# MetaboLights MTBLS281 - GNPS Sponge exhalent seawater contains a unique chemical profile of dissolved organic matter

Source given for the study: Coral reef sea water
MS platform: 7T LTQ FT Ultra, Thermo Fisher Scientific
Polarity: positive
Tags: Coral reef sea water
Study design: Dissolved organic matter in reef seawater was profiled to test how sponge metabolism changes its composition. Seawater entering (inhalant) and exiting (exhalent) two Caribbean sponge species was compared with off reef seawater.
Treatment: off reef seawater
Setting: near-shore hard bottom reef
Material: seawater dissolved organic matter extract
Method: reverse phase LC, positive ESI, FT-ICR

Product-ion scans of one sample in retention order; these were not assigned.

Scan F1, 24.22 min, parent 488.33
Dominant: 287.142; 395.184; 470.181; 471.264
Major: 225.156; 288.115; 445.414; 452.133

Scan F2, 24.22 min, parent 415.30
Dominant: 397.087
Major: 368.943; 379.061; 398.077
Minor: 185.223; 215.885; 239.132; 251.256; 287.128; 291.153; 337.300; 351.282; 354.064; 355.072; 357.338; 370.279; 371.416; 387.139

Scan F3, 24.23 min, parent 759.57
Dominant: 419.150; 641.260; 651.700; 679.493; 691.940; 697.295; 715.407; 724.500; 727.271; 731.593
Major: 300.198; 454.310; 455.123; 483.981; 582.968; 623.746; 639.425; 652.970

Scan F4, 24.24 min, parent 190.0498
Dominant: 149.104
Major: 171.990
Minor: 144.052; 147.073; 148.123; 162.053; 173.197

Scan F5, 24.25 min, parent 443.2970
Dominant: 243.102; 425.283
Major: 297.140; 310.305; 385.222; 397.194; 399.052; 400.349; 407.254; 411.042; 424.748; 426.238
Minor: 275.179; 315.179; 371.351; 398.108; 407.895; 414.426

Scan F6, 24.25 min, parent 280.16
Dominant: 205.906; 263.174
Major: 148.844; 149.942; 204.797; 245.128; 262.068
Minor: 167.076; 180.074; 234.209; 235.194; 239.043
Trace: 163.082; 168.087; 175.188; 221.046; 238.092; 248.146

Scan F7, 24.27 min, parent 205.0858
Dominant: 149.003
Major: 187.061; 205.083
Minor: 163.204; 164.065; 169.019; 177.177
Trace: 188.137

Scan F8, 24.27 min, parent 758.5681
Dominant: 740.525
Major: 281.004; 414.384; 417.143; 526.391; 612.316; 680.863; 715.311; 719.915; 722.722; 727.268; 738.700
Minor: 266.860; 439.972; 443.814; 563.082; 727.848; 741.370

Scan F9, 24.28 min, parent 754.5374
Dominant: 695.331
Minor: 571.485; 736.324

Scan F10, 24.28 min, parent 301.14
Dominant: 283.094
Major: 241.041; 245.214; 265.293; 273.198; 284.207
Minor: 174.059; 187.092; 190.143; 200.954; 231.140; 242.282; 255.247; 257.065; 259.144; 268.914; 282.125; 286.184

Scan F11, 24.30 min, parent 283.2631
Dominant: 265.138
Major: 247.138
Minor: 163.042; 171.103; 184.992; 199.069; 213.158; 226.935; 255.113; 266.210
Trace: 114.959; 157.143; 268.262

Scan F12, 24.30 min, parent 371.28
Dominant: 353.029
Major: 310.184; 311.246; 325.224; 326.128; 327.181; 328.207; 335.279; 343.183; 352.272; 354.120; 356.082
Minor: 233.044; 303.068; 312.886; 329.260; 344.327; 354.968

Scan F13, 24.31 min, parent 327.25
Dominant: 309.185
Minor: 123.134; 197.059; 227.073; 229.230; 245.224; 249.246; 255.104; 263.083; 267.190; 268.050; 271.333; 281.093; 283.116; 285.305; 290.954; 299.220; 310.184

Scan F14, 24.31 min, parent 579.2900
Dominant: 301.139
Minor: 205.176; 303.140; 448.217; 498.028; 498.820; 517.250; 522.760; 533.111; 535.224; 536.243; 541.201; 543.280; 547.941; 560.704; 561.300; 562.203
Trace: 376.210

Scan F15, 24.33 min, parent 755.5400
Dominant: 695.290; 696.377
Major: 327.385; 572.438; 738.018
Minor: 467.451; 477.322; 514.161; 539.470; 551.023; 603.237; 626.982; 691.900; 705.054; 707.061; 711.364; 736.951; 739.580

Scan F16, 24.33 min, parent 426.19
Dominant: 408.085
Major: 224.101; 381.351; 382.994; 390.099; 398.324; 407.172; 409.008
Minor: 163.973; 202.195; 280.120; 284.919; 302.174; 347.329; 361.223; 365.126; 372.059; 381.943

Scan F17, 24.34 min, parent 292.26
Dominant: 219.156
Major: 274.131
Minor: 246.073; 250.043; 275.085
Trace: 232.158; 248.227

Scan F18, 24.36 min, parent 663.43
Dominant: 463.328; 644.981
Major: 259.241; 464.392; 509.463; 535.189; 575.273; 603.502; 604.436; 626.946; 645.810; 649.045; 653.909
Minor: 352.302; 449.428; 515.913; 563.314; 635.186

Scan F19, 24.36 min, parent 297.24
Dominant: 279.027
Major: 183.110
Minor: 237.205; 251.052; 261.110; 269.071; 270.148; 280.181
Trace: 255.198; 265.272

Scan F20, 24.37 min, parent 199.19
Dominant: 181.062
Major: 80.013; 80.978; 83.076; 83.992; 157.110; 163.147; 171.177; 182.063
Minor: 72.074; 82.031; 95.988; 97.063; 106.909; 111.940; 121.062; 139.019; 156.145

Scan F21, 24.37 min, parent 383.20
Dominant: 327.171; 365.067
Major: 267.059; 337.321; 355.156
Minor: 120.917; 194.229; 207.191; 281.025; 323.054; 325.082; 339.264; 341.215; 346.966; 350.901; 366.175; 368.197; 374.145

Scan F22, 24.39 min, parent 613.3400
Dominant: 595.027
Major: 475.349; 485.253; 495.452; 524.503; 533.106; 554.304; 568.318; 574.734; 577.112; 582.849; 595.534
Minor: 335.218; 467.221; 508.926; 528.389; 531.895; 569.245

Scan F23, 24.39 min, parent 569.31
Dominant: 489.484; 525.179; 526.194; 550.576; 551.230; 552.042
Major: 293.162; 313.231; 425.304; 436.864; 438.310; 441.335; 452.408; 513.352; 531.349; 532.551; 533.235; 541.342

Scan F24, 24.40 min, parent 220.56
Dominant: 202.091; 203.090
Major: 174.222; 176.079; 177.001; 178.098; 180.062; 192.195; 193.128; 204.076
Minor: 124.046; 159.920; 161.064; 162.128; 164.038; 175.001; 179.054; 191.099

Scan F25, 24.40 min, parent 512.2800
Dominant: 494.162
Major: 452.134
Minor: 290.991; 352.324; 364.032; 413.081; 423.943; 427.241; 428.106; 450.083; 456.313; 466.163; 466.981; 468.398; 469.215; 482.069; 482.705; 495.317

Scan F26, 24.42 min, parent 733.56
Dominant: 714.706; 715.361
Major: 394.140; 427.474; 497.476; 507.312; 510.761; 597.059; 605.355; 606.258; 673.431; 677.002; 689.187; 697.024; 697.642; 700.833; 702.757; 717.345

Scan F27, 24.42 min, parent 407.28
Dominant: 265.041
Major: 221.132; 361.103; 389.077
Minor: 203.996; 219.118; 236.976; 247.048; 249.092; 303.162; 333.321; 347.284; 348.974; 363.262; 379.259; 390.109
Trace: 279.291; 371.159

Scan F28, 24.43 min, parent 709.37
Dominant: 580.560; 641.148; 673.158; 690.766
Major: 302.813; 456.293; 464.430; 471.059; 549.149; 571.322; 581.301; 647.285; 649.233; 651.468; 665.510; 667.498; 672.579; 673.923

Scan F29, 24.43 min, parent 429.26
Dominant: 411.214
Major: 370.306; 412.062
Minor: 251.198; 269.871; 341.000; 368.288; 369.131; 371.325; 382.301; 383.114; 384.201; 385.227; 393.024; 397.264; 401.040; 402.375; 410.281

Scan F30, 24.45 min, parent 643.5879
Dominant: 515.134; 572.346; 613.518; 624.960; 625.540; 626.165
Major: 345.320; 359.041; 410.979; 415.421; 470.313; 507.001; 516.204; 531.376; 540.230; 565.253; 571.479; 615.597

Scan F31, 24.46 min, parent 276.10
Dominant: 258.056
Major: 234.148
Minor: 138.088; 149.979; 176.070; 191.005; 202.256; 204.255; 216.073; 217.092; 230.170; 232.239; 233.208; 235.078; 247.981; 257.179; 259.160
Trace: 247.289

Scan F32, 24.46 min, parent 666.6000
Dominant: 648.162
Major: 525.176; 538.512; 550.260; 559.312; 585.905; 605.449; 606.566; 617.592; 621.276; 621.972; 622.776; 637.472; 642.880; 649.089
Minor: 539.080; 620.424; 623.459

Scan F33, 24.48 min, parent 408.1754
Dominant: 390.261
Major: 188.931; 264.999; 280.329; 282.019; 348.269; 362.116; 363.179; 364.268; 372.323; 389.298; 391.137
Minor: 219.231; 266.031; 284.711; 296.114; 303.369; 337.351

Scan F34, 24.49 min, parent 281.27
Dominant: 264.195
Major: 246.109; 263.090
Minor: 165.113; 185.153; 245.234; 253.166
Trace: 179.095; 220.936; 225.156; 237.174; 239.160

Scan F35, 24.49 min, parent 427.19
Dominant: 409.157
Major: 269.083; 381.133; 382.232; 408.237
Minor: 211.238; 249.166; 281.170; 282.217; 287.006; 300.270; 302.017; 315.178; 366.281; 382.898; 385.136; 391.151; 400.137

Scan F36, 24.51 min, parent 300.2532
Dominant: 89.947
Major: 227.235; 282.096
Minor: 117.936; 240.141; 241.112; 254.171; 258.055; 272.147; 283.121
Trace: 242.205; 257.119; 286.091

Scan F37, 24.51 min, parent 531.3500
Dominant: 331.124; 513.351
Major: 486.570; 488.290; 489.303; 512.773
Minor: 278.256; 280.090; 294.331; 350.127; 402.841; 431.383; 448.446; 451.232; 463.240; 469.313; 495.349; 521.712

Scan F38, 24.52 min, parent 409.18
Dominant: 337.143; 391.088
Major: 333.181; 353.334; 363.087; 365.326; 390.212
Minor: 243.227; 249.296; 266.168; 349.331; 350.187; 362.447; 364.234; 377.138; 382.070; 391.849; 394.243

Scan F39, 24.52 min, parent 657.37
Dominant: 638.921
Major: 374.832; 521.381; 529.430; 537.090; 569.415; 595.517; 599.140; 611.350; 613.155; 621.000; 639.470; 640.413
Minor: 390.288; 430.234; 538.499; 583.056; 597.329

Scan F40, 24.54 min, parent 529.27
Dominant: 511.133
Major: 302.980; 485.084; 501.280; 512.176
Minor: 285.223; 288.026; 348.332; 351.274; 353.169; 405.819; 470.332; 484.333; 486.278; 487.159; 494.408; 498.191; 510.239

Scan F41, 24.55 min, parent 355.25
Dominant: 313.181; 337.043
Major: 309.082; 314.193; 327.151
Minor: 198.116; 227.024; 291.187; 297.180; 298.858; 310.211; 311.087; 312.165; 319.180; 322.952; 331.004; 331.807; 338.064

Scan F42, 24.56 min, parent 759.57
Dominant: 703.290; 741.454
Major: 410.823; 476.219; 511.285; 515.271; 574.638; 605.280; 621.158; 639.368; 679.069; 697.093; 742.763; 751.594
Minor: 421.186; 571.394; 723.418; 750.926

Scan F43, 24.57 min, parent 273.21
Dominant: 199.028; 241.074
Minor: 185.148; 216.913; 255.066; 258.963
Trace: 214.106

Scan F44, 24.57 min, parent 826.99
Dominant: 743.061; 763.547; 808.827
Major: 355.204; 570.323; 610.362; 664.782; 667.198; 764.397; 768.720; 779.454; 791.218; 794.779; 798.782; 809.406
Minor: 323.000; 489.531; 722.000

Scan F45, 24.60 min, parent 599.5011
Dominant: 555.187; 580.940
Major: 300.254; 421.254; 443.082; 450.387; 471.060; 552.700; 553.339; 563.196; 567.113; 571.195; 581.465; 581.985; 590.225
Minor: 445.320; 562.302; 566.214

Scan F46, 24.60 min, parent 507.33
Dominant: 381.163; 449.054; 489.106; 490.074
Major: 319.267; 387.034; 421.217; 422.259; 436.379; 447.223; 461.243; 471.032; 475.211; 479.909
Minor: 243.259; 353.249; 382.012; 423.448

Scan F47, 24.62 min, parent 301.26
Dominant: 89.912
Major: 283.039
Minor: 91.005; 173.157; 232.738; 255.188; 257.107; 265.220; 284.129; 285.957
Trace: 227.200; 229.205; 240.945; 242.093; 245.130; 258.224; 273.127

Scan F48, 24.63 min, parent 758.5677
Dominant: 462.326; 512.175; 515.143; 639.418; 664.067; 690.762; 694.415; 740.383; 741.238
Major: 330.165; 554.560; 600.157; 656.253; 663.227; 715.172; 720.991; 722.984; 731.314

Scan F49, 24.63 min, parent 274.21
Dominant: 242.128
Major: 200.115; 241.195; 256.071; 259.976
Minor: 199.048; 218.106; 228.188; 232.125; 257.198
Trace: 186.034; 195.971; 233.107; 246.059

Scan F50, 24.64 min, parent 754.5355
Dominant: 695.493
Major: 571.405
Minor: 549.643; 718.039; 735.921
Trace: 455.379; 476.181; 514.137; 551.517; 656.519; 690.540

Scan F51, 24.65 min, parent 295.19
Dominant: 277.059
Major: 266.970; 276.256; 278.091
Minor: 174.079; 188.033; 217.045; 221.202; 234.260; 235.062; 237.069; 238.992; 249.066; 250.141; 251.072; 253.124; 259.016; 266.312

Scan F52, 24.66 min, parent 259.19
Dominant: 241.137
Major: 231.181
Minor: 129.028; 176.989; 185.017; 189.219; 198.083; 200.108; 213.158; 214.173; 215.196; 215.940; 217.173; 218.135; 227.142; 229.288; 230.154; 242.165

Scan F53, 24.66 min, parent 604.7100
Dominant: 586.055; 587.180
Major: 341.211; 400.855; 477.432; 523.333; 544.032; 545.153; 549.501; 560.418; 578.023
Minor: 412.094; 435.135; 439.133; 517.165; 542.243; 543.345; 568.840

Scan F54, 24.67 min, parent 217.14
Dominant: 199.079
Major: 175.119; 189.137; 190.043; 200.144
Minor: 134.932; 147.103; 157.095; 158.092; 161.104; 173.016; 175.956; 186.108; 187.179; 188.080; 198.246; 201.229; 202.104

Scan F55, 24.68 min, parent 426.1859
Dominant: 408.125
Major: 240.160; 257.050; 380.024; 382.312; 390.293; 391.112; 407.265; 409.017
Minor: 191.062; 300.128; 304.089; 325.145; 327.253; 342.335; 361.373; 366.052; 399.424

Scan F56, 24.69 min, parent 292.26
Dominant: 219.148
Major: 274.167
Minor: 233.211; 275.185
Trace: 264.244

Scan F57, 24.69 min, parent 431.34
Dominant: 413.159
Minor: 273.247; 285.092; 310.337; 362.798; 369.140; 371.218; 375.216; 385.397; 387.325; 388.243; 389.288; 395.148; 402.940; 414.081
Trace: 346.029; 351.145; 381.417

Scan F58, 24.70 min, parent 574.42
Dominant: 229.097; 364.332; 556.335; 557.130
Major: 336.262; 375.154; 414.973; 443.129; 512.575; 513.172; 529.247; 530.186; 555.535; 565.469
Minor: 494.384; 510.008; 528.358; 538.378

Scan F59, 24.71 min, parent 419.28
Dominant: 293.179; 401.099
Major: 402.345
Minor: 154.992; 293.989; 303.074; 333.222; 337.297; 347.312; 357.134; 360.276; 373.199; 375.205; 383.056; 386.999; 391.025; 403.953; 405.119

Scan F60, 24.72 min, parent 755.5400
Dominant: 696.519
Major: 572.530; 639.292; 695.915; 737.177
Minor: 399.187; 473.467; 497.233; 499.036; 550.496; 569.347; 571.573; 594.018; 628.075; 639.983; 693.304; 717.517; 738.338
